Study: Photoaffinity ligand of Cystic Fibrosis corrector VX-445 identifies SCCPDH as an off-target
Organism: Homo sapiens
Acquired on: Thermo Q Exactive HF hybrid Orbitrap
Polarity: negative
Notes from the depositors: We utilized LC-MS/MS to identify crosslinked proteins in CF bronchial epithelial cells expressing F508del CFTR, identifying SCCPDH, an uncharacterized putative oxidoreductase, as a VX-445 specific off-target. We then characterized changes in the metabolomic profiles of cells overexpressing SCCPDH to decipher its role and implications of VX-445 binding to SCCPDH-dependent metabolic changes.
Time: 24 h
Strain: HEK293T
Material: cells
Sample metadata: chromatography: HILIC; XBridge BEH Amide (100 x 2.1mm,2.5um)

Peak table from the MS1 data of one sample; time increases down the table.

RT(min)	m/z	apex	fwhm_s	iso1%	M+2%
21.36	174.956	1.3e5	9	-	-
21.37	112.985	2.7e5	2	-	-
21.37	96.970	1.8e5	12	-	-
21.37	116.928	6.4e4	23	-	-
21.39	146.965	9.5e4	12	-	-
21.40	112.985	2.7e5	3	-	-
21.46	89.025	2.0e5	9	-	-
21.48	96.970	1.8e5	8	-	-
21.49	112.985	2.7e5	10	-	-
21.50	78.959	6.6e4	10	-	-
21.55	132.867	1.0e5	3	-	-
21.57	146.965	9.2e4	4	-	-
21.57	174.956	1.2e5	2	-	-
21.62	96.970	1.8e5	4	-	-
21.62	132.867	1.1e5	5	-	-
21.62	78.959	6.5e4	10	-	-
21.64	146.965	9.1e4	6	-	-
21.67	116.928	6.3e4	39	-	-
21.75	112.985	2.8e5	5	-	-
21.76	146.965	9.1e4	2	-	-
21.77	174.956	1.2e5	5	-	-
21.81	132.867	1.1e5	10	-	-
21.88	89.025	1.9e5	1	-	-
21.88	174.956	1.2e5	17	-	-
21.89	89.024	2.1e5	4	-	-
21.90	96.970	1.8e5	14	-	-
21.93	146.965	9.4e4	32	-	-
21.95	89.024	2.0e5	2	-	-
21.96	112.985	2.8e5	2	-	-
22.01	112.985	2.8e5	3	-	-
22.02	90.010	5.2e4	246	-	-
22.04	112.985	2.8e5	5	-	-
22.13	96.970	1.7e5	4	-	-
22.13	174.956	1.1e5	6	-	-
22.14	132.867	1.1e5	6	-	-
22.16	132.867	1.0e5	4	-	-
22.21	89.024	2.0e5	22	-	-
22.21	96.970	1.7e5	6	-	-
22.27	96.970	1.7e5	4	-	-
22.32	174.956	1.0e5	1	-	-
